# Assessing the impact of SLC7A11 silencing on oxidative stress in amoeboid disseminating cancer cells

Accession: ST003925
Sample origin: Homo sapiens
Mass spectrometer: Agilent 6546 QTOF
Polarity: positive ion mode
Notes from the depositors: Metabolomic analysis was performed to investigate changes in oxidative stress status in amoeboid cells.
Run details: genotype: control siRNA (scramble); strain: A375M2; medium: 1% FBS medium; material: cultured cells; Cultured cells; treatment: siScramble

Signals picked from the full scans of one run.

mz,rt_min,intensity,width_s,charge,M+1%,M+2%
249.060,8.80,2.2e4,7,1,17,-
396.895,8.80,1.5e4,12,-,-,-
576.079,8.80,1.1e4,6,1,26,-
598.057,8.80,9.0e3,7,1,33,-
771.099,8.80,7.6e3,7,-,-,-
614.023,8.80,7.3e3,7,-,-,-
138.022,8.80,7.1e3,10,-,-,-
755.122,8.80,6.2e3,6,1,39,-
462.968,8.80,5.9e3,8,-,-,-
594.839,8.80,4.7e3,42,-,-,-
116.061,8.80,4.6e3,8,-,-,-
117.069,8.82,1.3e4,6,-,-,-
160.075,8.82,1.2e4,7,-,-,-
116.049,8.82,9.6e3,7,-,-,-
227.078,8.82,6.8e3,7,-,-,-
141.056,8.82,6.7e3,6,-,-,-
205.472,8.82,5.7e3,7,-,-,-
844.431,8.82,5.0e3,13,-,-,-
419.005,8.83,8.6e3,5,-,-,-
189.082,8.83,8.5e3,9,-,-,-
103.054,8.83,6.7e3,6,-,-,-
131.071,8.83,5.8e3,6,-,-,-
385.315,8.83,5.6e3,4,-,-,-
105.069,8.83,4.3e3,6,-,-,-
174.877,8.85,5.8e3,49,-,-,-
440.987,8.85,5.4e3,8,-,-,-
214.926,8.87,1.7e4,5,-,-,-
406.170,8.87,7.0e3,7,-,-,-
196.057,8.87,4.4e3,5,-,-,-
220.921,8.87,4.4e3,19,-,-,-
298.869,8.88,1.7e4,22,-,-,-
319.135,8.90,8.4e3,7,-,-,-
326.867,8.90,6.0e3,21,-,-,-
626.762,8.90,5.2e3,15,-,-,-
200.900,8.90,4.7e3,28,-,-,-
239.966,8.92,1.0e4,22,1,24,26
213.122,8.92,9.6e3,5,-,-,-
118.927,8.92,8.5e3,23,-,-,-
357.071,8.92,7.4e3,13,1,21,-
396.884,8.92,6.5e3,8,-,-,-
216.122,8.92,5.9e3,5,-,-,-
233.890,8.92,5.7e3,17,-,-,-
261.143,8.92,4.5e3,10,-,-,-
216.921,8.92,4.4e3,21,-,-,-
140.949,8.93,1.1e4,23,-,-,-
258.881,8.93,9.6e3,21,-,-,-
302.891,8.93,8.2e3,22,-,-,-
414.839,8.93,7.8e3,22,-,-,-
183.112,8.93,5.6e3,5,-,-,-
922.001,8.93,5.1e3,10,-,-,-
292.161,8.93,4.5e3,3,-,-,-
198.140,8.95,1.0e4,5,-,-,-
263.174,8.95,5.4e3,6,-,-,-
197.923,8.95,5.0e3,17,-,-,-
278.906,8.95,4.8e3,7,-,-,-
155.117,8.95,4.8e3,6,-,-,-
196.916,8.97,1.3e4,17,-,-,-
265.114,8.97,9.3e3,5,-,-,-
457.043,8.97,8.6e3,5,-,-,-
287.096,8.97,8.0e3,5,-,-,-
118.946,8.97,7.5e3,20,-,-,-
398.873,8.97,7.2e3,74,-,-,-
604.790,8.97,7.1e3,23,-,-,-
236.909,8.97,6.2e3,25,-,-,-
100.075,8.97,6.2e3,9,-,-,-
100.039,8.97,6.1e3,7,-,-,-
215.138,8.97,5.5e3,5,-,-,-
281.080,8.97,4.4e3,4,-,-,-
231.119,8.98,1.2e4,6,-,-,-
566.843,8.98,1.1e4,22,-,-,-
109.942,8.98,8.6e3,19,-,-,-
215.921,8.98,4.5e3,19,-,-,-
764.781,8.98,4.5e3,28,-,-,-
128.070,9.00,1.5e4,8,-,-,-
158.095,9.00,8.9e3,6,-,-,-
304.885,9.00,7.7e3,20,-,-,-
102.942,9.00,6.6e3,21,-,-,-
218.939,9.02,1.6e4,22,-,-,-
136.930,9.02,8.6e3,20,-,-,-
200.928,9.02,7.9e3,20,-,-,-
308.193,9.02,5.3e3,6,-,-,-
200.937,9.02,4.4e3,25,-,-,-
282.891,9.03,8.5e3,20,-,-,-
275.145,9.03,4.8e3,6,-,-,-
409.201,9.03,4.5e3,11,-,-,-
218.910,9.05,7.4e3,21,-,-,-
327.200,9.05,5.8e3,7,-,-,-
272.148,9.05,5.7e3,6,-,-,-
365.155,9.05,5.6e3,4,-,-,-
211.143,9.05,4.5e3,19,-,-,-
441.786,9.07,1.1e4,7,2,65,-
116.088,9.07,4.8e3,26,-,-,-
182.927,9.07,4.7e3,19,-,-,-
198.940,9.08,2.2e4,21,-,-,-
180.929,9.08,2.0e4,23,-,-,-
117.931,9.08,1.4e4,20,-,-,-
246.933,9.08,1.4e4,22,-,-,-
212.088,9.08,1.2e4,7,-,-,-
223.140,9.08,1.1e4,6,-,-,-
588.822,9.08,9.2e3,87,-,-,-
530.341,9.08,4.8e3,8,-,-,-
882.560,9.08,4.7e3,7,-,-,-
224.885,9.10,5.7e3,8,-,-,-
320.851,9.10,5.0e3,18,-,-,-
599.387,9.12,1.3e4,7,1,40,-
376.892,9.12,1.0e4,23,-,-,-
100.112,9.12,6.5e3,8,-,-,-
127.072,9.12,6.4e3,12,-,-,-
100.963,9.12,4.9e3,20,-,-,-
244.153,9.12,4.9e3,5,-,-,-
227.174,9.13,1.5e4,9,1,14,-
642.736,9.13,5.7e3,20,-,-,-
236.908,9.13,5.6e3,26,-,-,-
176.979,9.13,5.6e3,12,-,-,-
126.936,9.15,1.2e4,21,-,-,-
124.075,9.15,7.7e3,6,-,-,-
212.039,9.19,6.0e3,5,-,-,-
363.161,9.20,1.3e4,6,1,23,-
143.996,9.20,1.2e4,16,-,-,-
380.958,9.20,9.7e3,16,-,-,-
193.094,9.22,9.1e3,6,-,-,-
719.981,9.22,6.8e3,13,-,-,-
752.884,9.22,5.2e3,5,-,-,-
332.076,9.24,1.1e4,15,-,-,-
124.060,9.24,9.7e3,15,-,-,-
220.944,9.24,9.7e3,6,-,-,-
507.076,9.24,7.7e3,12,-,-,-
123.045,9.24,7.6e3,17,-,-,-
333.071,9.24,7.5e3,13,-,-,-
142.015,9.24,6.6e3,15,-,-,-
560.960,9.24,6.0e3,15,-,-,-
621.877,9.24,5.8e3,10,-,-,-
797.821,9.24,5.6e3,5,-,-,-
124.042,9.24,5.4e3,17,-,-,-
676.750,9.24,4.7e3,14,-,-,-
498.113,9.24,4.4e3,12,-,-,-
281.986,9.24,4.4e3,11,-,-,-
221.122,9.25,2.2e4,14,-,-,-
490.097,9.25,2.2e4,13,-,-,-
135.067,9.25,2.0e4,6,-,-,-
202.923,9.25,1.9e4,52,-,-,-
496.112,9.25,1.7e4,13,-,-,-
329.109,9.25,1.4e4,6,-,-,-
456.825,9.25,1.0e4,71,-,-,-
351.090,9.25,1.0e4,5,-,-,-
112.978,9.25,9.2e3,16,-,-,-
341.041,9.25,7.9e3,10,-,-,-
150.075,9.25,6.7e3,13,-,-,-
344.042,9.25,6.1e3,12,-,-,-
339.964,9.25,5.7e3,14,-,-,-
539.982,9.25,5.5e3,11,-,-,-
102.091,9.25,5.3e3,23,-,-,-
492.095,9.25,5.3e3,10,-,-,-
643.845,9.25,5.2e3,12,-,-,-
336.054,9.25,5.1e3,12,-,-,-
470.131,9.25,5.0e3,10,-,-,-
107.048,9.25,5.0e3,4,-,-,-
638.805,9.25,4.4e3,11,-,-,-
716.035,9.25,4.4e3,10,-,-,-
407.955,9.27,2.0e4,14,-,-,-
358.978,9.27,2.0e4,14,-,-,-
599.882,9.27,1.4e4,14,-,-,-
572.993,9.27,1.2e4,13,-,-,-
120.080,9.27,1.0e4,5,-,-,-
342.999,9.27,8.4e3,14,-,-,-
165.054,9.27,8.3e3,5,-,-,-
681.169,9.27,8.2e3,5,-,-,-
698.963,9.27,7.3e3,13,-,-,-
846.206,9.27,6.7e3,5,-,-,-
698.973,9.27,5.3e3,8,-,-,-
764.911,9.27,5.1e3,8,-,-,-
716.043,9.27,4.9e3,11,-,-,-
700.952,9.27,4.8e3,12,-,-,-
605.896,9.27,4.7e3,16,-,-,-
352.507,9.27,4.3e3,12,-,-,-
396.895,9.29,1.9e4,16,-,-,-
566.977,9.29,1.6e4,15,1,21,-
139.025,9.29,1.6e4,15,-,-,-
736.921,9.29,1.3e4,15,1,28,-
571.884,9.29,1.2e4,16,-,-,-
621.864,9.29,8.4e3,16,-,-,-
752.890,9.29,8.0e3,11,-,-,-
420.855,9.29,7.7e3,20,-,-,-
101.011,9.29,6.9e3,15,-,-,-
253.540,9.29,6.8e3,12,-,-,-
683.039,9.29,6.5e3,12,-,-,-
654.770,9.29,6.3e3,14,-,-,-
381.942,9.29,6.2e3,17,-,-,-
841.787,9.29,6.0e3,12,-,-,-
380.945,9.29,5.6e3,16,-,-,-
331.085,9.30,2.1e4,13,1,18,-
418.877,9.30,1.5e4,17,-,-,-
593.864,9.30,8.6e3,17,-,-,-
474.118,9.30,7.9e3,11,1,50,36
112.006,9.30,7.4e3,17,-,-,-
753.865,9.30,6.4e3,10,-,-,-
791.807,9.30,6.0e3,17,-,-,-
934.862,9.30,6.0e3,12,1,41,-
764.916,9.30,5.9e3,13,-,-,-
775.843,9.30,5.9e3,13,-,-,-
742.930,9.30,5.5e3,13,-,-,-
513.093,9.30,5.4e3,13,-,-,-
454.147,9.30,5.1e3,11,-,-,-
714.941,9.32,2.2e4,12,1,20,-
182.020,9.32,2.0e4,15,-,-,-
238.093,9.32,1.4e4,13,-,-,-
533.937,9.32,1.4e4,14,-,-,-
440.860,9.32,1.2e4,17,-,-,-
167.058,9.32,1.1e4,13,-,-,-
369.042,9.32,1.1e4,10,-,-,-
632.787,9.32,1.0e4,37,-,-,-
534.080,9.32,9.9e3,9,-,-,-
409.181,9.32,9.5e3,6,-,-,-
531.006,9.32,9.0e3,12,-,-,-
524.995,9.32,8.4e3,11,-,-,-
720.946,9.32,7.8e3,13,1,39,58
1013.225,9.32,7.6e3,5,1,53,-
359.978,9.32,7.4e3,13,-,-,-
299.996,9.32,6.9e3,15,-,-,-
699.119,9.32,6.6e3,8,-,-,-
753.858,9.32,6.5e3,13,-,-,-
594.838,9.32,5.6e3,21,1,51,-
616.820,9.32,5.5e3,14,-,-,-
720.960,9.32,5.2e3,12,-,-,-
462.842,9.32,5.2e3,15,-,-,-
912.881,9.32,5.0e3,13,-,-,-
485.055,9.32,4.9e3,11,-,-,-
835.771,9.32,4.8e3,13,-,-,-
830.729,9.32,4.7e3,20,-,-,-
989.749,9.32,4.6e3,10,-,-,-
668.047,9.34,9.4e3,12,1,30,-
491.099,9.34,8.2e3,13,-,-,-
769.825,9.34,7.3e3,13,-,-,-
551.000,9.34,7.3e3,13,-,-,-
786.900,9.34,7.2e3,15,-,-,-
738.032,9.34,6.3e3,13,-,-,-
956.846,9.34,6.2e3,12,-,-,-
797.823,9.34,5.5e3,14,-,-,-
507.024,9.34,5.5e3,11,-,-,-
328.066,9.34,5.3e3,12,-,-,-
266.103,9.34,5.2e3,12,-,-,-
557.895,9.34,5.0e3,15,-,-,-
824.714,9.34,4.9e3,15,-,-,-
808.751,9.34,4.8e3,27,-,-,-
423.921,9.34,4.7e3,14,-,-,-
747.848,9.34,4.6e3,15,-,-,-
224.113,9.34,4.5e3,12,-,-,-
452.149,9.35,2.1e4,12,1,37,-
237.100,9.35,1.2e4,4,-,-,-
661.151,9.35,1.0e4,13,1,40,25
502.035,9.35,8.9e3,12,-,-,-
758.903,9.35,7.9e3,15,-,-,-
732.016,9.35,7.5e3,15,1,34,-
190.033,9.35,7.4e3,13,-,-,-
654.762,9.35,6.9e3,5,-,-,-
599.385,9.35,6.7e3,7,-,-,-
192.032,9.35,6.2e3,12,-,-,-
361.967,9.35,6.0e3,14,-,-,-
813.790,9.35,5.3e3,12,-,-,-
609.831,9.35,5.3e3,18,-,-,-
487.044,9.35,5.0e3,12,-,-,-
224.905,9.35,4.6e3,68,-,-,-
934.877,9.35,4.5e3,14,-,-,-
615.849,9.35,4.4e3,5,-,-,-
978.822,9.35,4.3e3,12,-,-,-
544.994,9.37,2.1e4,15,-,-,-
512.090,9.37,2.0e4,14,-,-,-
128.001,9.37,1.9e4,16,-,-,-
100.027,9.37,1.6e4,16,-,-,-
677.129,9.37,1.0e4,14,1,41,-
287.084,9.37,9.5e3,14,-,-,-
704.013,9.37,8.4e3,15,-,-,-
497.115,9.37,6.8e3,14,-,-,-
671.111,9.37,6.2e3,13,-,-,-
344.044,9.37,5.9e3,5,-,-,-
780.885,9.37,5.7e3,16,-,-,-
594.843,9.37,5.6e3,7,1,51,-
710.024,9.37,5.5e3,14,-,-,-
155.153,9.37,5.2e3,10,-,-,-
303.060,9.37,5.1e3,15,-,-,-
299.052,9.37,4.7e3,12,-,-,-
316.210,9.39,9.2e3,6,-,-,-
275.145,9.39,6.9e3,5,-,-,-
725.998,9.39,5.9e3,15,-,-,-
655.134,9.39,5.7e3,13,-,-,-
174.023,9.39,5.0e3,14,-,-,-
212.039,9.40,6.6e3,6,-,-,-
114.091,9.42,2.1e4,9,-,-,-
399.126,9.42,5.5e3,5,-,-,-
249.998,9.42,4.8e3,4,-,-,-
187.095,9.44,6.3e3,6,-,-,-
377.144,9.44,6.2e3,4,-,-,-
407.186,9.47,1.2e4,8,1,20,-
200.928,9.47,7.1e3,89,-,-,-
134.099,9.47,6.4e3,91,-,-,-
530.341,9.47,4.6e3,5,-,-,-
251.101,9.49,7.5e3,6,-,-,-
315.013,9.49,7.2e3,5,-,-,-
181.065,9.49,5.8e3,31,-,-,-
351.091,9.49,5.4e3,7,-,-,-
372.120,9.50,1.6e4,6,1,27,-
113.023,9.50,1.5e4,27,-,-,-
107.048,9.50,9.5e3,6,-,-,-
136.930,9.50,9.1e3,92,-,-,-
165.054,9.50,8.3e3,6,-,-,-
134.059,9.50,5.0e3,5,-,-,-
521.037,9.50,4.7e3,5,-,-,-
696.534,9.52,1.5e4,6,1,50,-
359.762,9.52,1.2e4,6,2,59,-
718.513,9.52,4.3e3,4,-,-,-
432.278,9.54,1.4e4,5,1,25,-
370.159,9.54,8.4e3,5,-,-,-
415.252,9.54,6.5e3,5,-,-,-
247.105,9.54,6.4e3,5,-,-,-
195.112,9.55,7.7e3,8,-,-,-
453.208,9.55,6.0e3,5,-,-,-
287.096,9.55,5.8e3,6,-,-,-
128.070,9.55,5.4e3,14,-,-,-
810.038,9.55,5.4e3,10,-,-,-
317.542,9.55,5.2e3,11,-,-,-
778.108,9.57,1.1e4,13,1,37,-
255.096,9.57,7.9e3,12,-,-,-
297.086,9.57,7.7e3,5,-,-,-
133.031,9.57,7.2e3,5,-,-,-
563.192,9.57,5.6e3,6,-,-,-
227.101,9.57,5.5e3,4,-,-,-
618.110,9.57,5.5e3,12,-,-,-
618.117,9.59,5.1e3,9,-,-,-
204.038,9.59,4.8e3,14,-,-,-
378.213,9.59,4.5e3,6,-,-,-
340.257,9.60,1.5e4,6,1,26,-
246.933,9.60,1.4e4,94,-,-,-
370.105,9.60,1.4e4,11,1,21,-
794.073,9.60,1.3e4,13,1,27,19
267.078,9.60,1.1e4,11,-,-,-
455.157,9.60,1.0e4,11,1,21,-
209.091,9.60,8.3e3,11,-,-,-
405.524,9.60,7.3e3,13,2,57,-
970.037,9.60,7.0e3,11,1,30,-
272.184,9.60,6.2e3,5,-,-,-
816.055,9.60,5.1e3,14,1,46,-
307.098,9.60,4.6e3,13,-,-,-
602.146,9.62,1.8e4,13,1,28,14
291.094,9.62,1.5e4,6,1,20,-
287.068,9.62,1.3e4,9,-,-,-
158.026,9.62,1.1e4,13,-,-,-
773.096,9.62,9.0e3,12,1,41,37
948.053,9.62,7.3e3,13,-,-,-
932.085,9.62,6.3e3,11,-,-,-
756.120,9.62,6.0e3,13,-,-,-
624.128,9.62,6.0e3,11,-,-,-
800.089,9.62,5.7e3,14,1,37,-
275.566,9.62,5.6e3,11,-,-,-
300.071,9.62,5.4e3,16,-,-,-
230.889,9.62,5.3e3,86,-,-,-
758.105,9.62,5.1e3,10,-,-,-
376.902,9.62,5.1e3,27,-,-,-
986.000,9.62,4.7e3,13,-,-,-
669.487,9.64,1.9e4,5,1,47,-
277.078,9.64,1.2e4,6,-,-,-
317.236,9.64,9.0e3,4,-,-,-
633.465,9.64,8.1e3,5,1,52,-
290.580,9.64,5.6e3,12,-,-,-
396.889,9.64,5.1e3,5,-,-,-
992.017,9.64,4.7e3,13,1,45,-
147.091,9.67,1.7e4,6,-,-,-
236.909,9.67,5.0e3,8,-,-,-
451.212,9.69,1.6e4,6,1,24,-
218.939,9.69,1.5e4,88,-,-,-
118.946,9.69,7.8e3,78,-,-,-
233.890,9.69,5.1e3,78,-,-,-
302.891,9.70,7.3e3,88,-,-,-
127.072,9.70,6.9e3,33,-,-,-
100.963,9.70,4.9e3,54,-,-,-
239.966,9.72,1.1e4,108,-,-,-
171.112,9.72,6.8e3,6,-,-,-
118.122,9.72,5.9e3,5,-,-,-
235.104,9.72,4.8e3,6,-,-,-
224.885,9.72,4.8e3,20,-,-,-
476.304,9.74,1.3e4,6,-,-,-
251.101,9.74,7.7e3,9,-,-,-
118.927,9.74,7.6e3,92,-,-,-
396.885,9.74,6.7e3,12,-,-,-
497.233,9.74,5.6e3,5,-,-,-
255.943,9.74,5.3e3,61,-,-,-
304.885,9.75,8.6e3,87,-,-,-
429.141,9.75,5.9e3,12,-,-,-
206.928,9.75,4.4e3,40,-,-,-
213.072,9.77,4.5e3,7,-,-,-
353.194,9.79,6.5e3,5,-,-,-
264.130,9.79,6.0e3,6,-,-,-
156.080,9.79,5.8e3,5,-,-,-
121.050,9.79,5.5e3,113,-,-,-
326.116,9.79,4.4e3,10,-,-,-
196.916,9.80,1.3e4,50,-,-,-
158.968,9.80,6.9e3,89,-,-,-
604.789,9.82,8.6e3,91,-,-,-
619.412,9.82,8.4e3,5,1,35,-
372.869,9.82,7.4e3,47,-,-,-
176.979,9.82,6.2e3,55,-,-,-
